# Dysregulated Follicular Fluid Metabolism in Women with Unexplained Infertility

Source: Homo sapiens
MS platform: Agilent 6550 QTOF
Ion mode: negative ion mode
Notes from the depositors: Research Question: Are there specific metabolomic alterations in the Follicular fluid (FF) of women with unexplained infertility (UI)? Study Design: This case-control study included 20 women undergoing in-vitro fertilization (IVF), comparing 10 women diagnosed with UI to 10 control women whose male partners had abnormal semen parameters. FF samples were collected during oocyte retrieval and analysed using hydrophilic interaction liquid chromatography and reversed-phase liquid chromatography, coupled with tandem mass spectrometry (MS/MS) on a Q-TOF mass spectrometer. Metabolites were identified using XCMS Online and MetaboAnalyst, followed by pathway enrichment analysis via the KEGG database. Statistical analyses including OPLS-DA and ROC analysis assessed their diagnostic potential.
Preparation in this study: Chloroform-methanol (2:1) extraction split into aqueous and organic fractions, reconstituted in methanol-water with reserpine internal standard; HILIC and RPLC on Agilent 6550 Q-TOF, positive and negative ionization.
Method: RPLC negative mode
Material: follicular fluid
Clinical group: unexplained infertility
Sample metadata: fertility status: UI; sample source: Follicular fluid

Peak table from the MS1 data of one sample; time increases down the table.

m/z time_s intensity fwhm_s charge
256.9507 1343 5.8e2 9 -
140.9519 1343 4.5e2 26 -
126.9004 1343 4.5e2 15 -
264.9825 1343 4.4e2 15 -
358.9877 1343 4.0e2 19 -
214.9898 1343 3.6e2 5 -
130.9208 1344 6.5e2 52 -
179.8371 1344 6.5e2 34 -
202.9133 1344 5.6e2 23 -
236.8930 1344 5.1e2 23 -
202.8245 1344 4.5e2 28 -
296.9440 1344 4.0e2 6 -
144.9429 1344 3.6e2 10 -
212.9894 1344 3.3e2 9 -
177.8384 1345 6.1e2 27 -
256.8179 1345 4.8e2 10 -
178.9882 1345 4.8e2 8 -
334.9899 1345 3.4e2 13 -
407.8936 1345 2.9e2 9 -
125.8691 1346 8.1e2 47 -
176.9115 1348 4.6e2 9 -
154.9875 1349 7.4e2 14 -
260.9236 1349 5.7e2 27 -
246.9937 1349 4.5e2 26 -
207.0007 1349 3.1e2 7 -
216.9181 1349 3.0e2 8 -
180.9847 1350 1.3e3 16 -
134.8631 1350 1.1e3 13 -
332.9104 1350 6.4e2 47 -
148.9457 1350 5.4e2 48 -
248.9923 1350 4.5e2 10 -
133.8829 1350 3.7e2 16 -
140.9918 1350 3.6e2 22 -
202.8216 1351 5.3e2 6 -
292.8966 1351 4.8e2 11 -
300.9875 1351 4.1e2 16 -
208.8401 1351 3.3e2 18 -
196.9985 1351 3.1e2 12 -
258.9942 1352 4.9e2 17 -
261.8078 1352 4.8e2 38 -
186.9122 1352 4.2e2 12 -
320.9831 1352 3.9e2 12 -
282.9955 1352 3.7e2 16 -
340.9957 1352 3.7e2 26 -
198.9963 1352 3.2e2 20 -
137.0205 1352 2.9e2 5 -
266.9828 1353 6.1e2 8 -
274.9891 1353 4.0e2 5 -
279.8511 1354 5.3e2 41 -
257.9199 1354 4.0e2 22 -
323.0071 1354 3.0e2 11 -
178.9742 1355 9.6e2 29 -
165.8330 1355 5.3e2 32 -
120.9333 1355 4.8e2 6 -
298.8978 1355 4.1e2 11 -
248.9910 1356 5.7e2 11 -
194.9836 1356 4.6e2 30 -
166.9893 1356 4.1e2 23 -
318.9756 1356 3.8e2 8 -
196.9793 1356 3.8e2 12 -
229.8710 1356 3.5e2 9 -
230.9012 1357 3.9e2 13 -
154.9485 1358 1.4e3 24 -
170.9794 1358 5.3e2 15 -
296.9437 1358 5.1e2 7 -
181.8928 1358 4.1e2 17 -
276.9869 1360 4.0e2 12 -
158.9161 1361 8.7e2 141 -
261.8082 1361 3.8e2 14 -
326.9838 1361 3.1e2 8 -
174.8339 1362 1.9e3 181 -
270.8557 1362 5.2e2 9 -
209.8291 1362 4.5e2 12 -
284.9914 1362 4.1e2 14 -
236.9739 1362 3.8e2 4 -
407.8960 1362 3.7e2 10 -
115.9172 1362 3.6e2 4 -
167.8315 1362 2.8e2 13 -
272.9012 1363 6.9e2 17 -
322.7335 1363 3.5e2 32 -
200.9495 1364 4.3e2 12 -
214.9221 1365 5.2e2 13 -
281.2427 1365 4.4e2 19 -
140.9515 1365 3.9e2 14 -
141.8867 1366 1.7e3 9 -
162.9951 1366 6.3e2 39 -
202.8241 1366 4.6e2 20 -
168.9848 1366 4.0e2 9 -
210.9395 1367 7.4e2 11 -
216.9143 1368 4.7e2 16 -
312.9044 1368 4.2e2 18 -
258.9135 1369 1.0e3 15 -
170.9843 1369 5.8e2 21 -
136.8593 1369 4.4e2 27 -
304.9807 1369 4.1e2 10 -
302.9818 1369 3.2e2 12 -
171.0160 1371 5.3e2 16 -
217.8472 1372 7.5e2 8 -
162.9918 1372 4.4e2 6 -
212.9922 1373 4.1e2 11 -
144.9887 1373 3.9e2 9 -
142.9895 1374 4.7e2 19 -
212.8911 1374 4.7e2 13 -
206.8175 1374 3.2e2 22 -
208.9977 1374 2.9e2 6 -
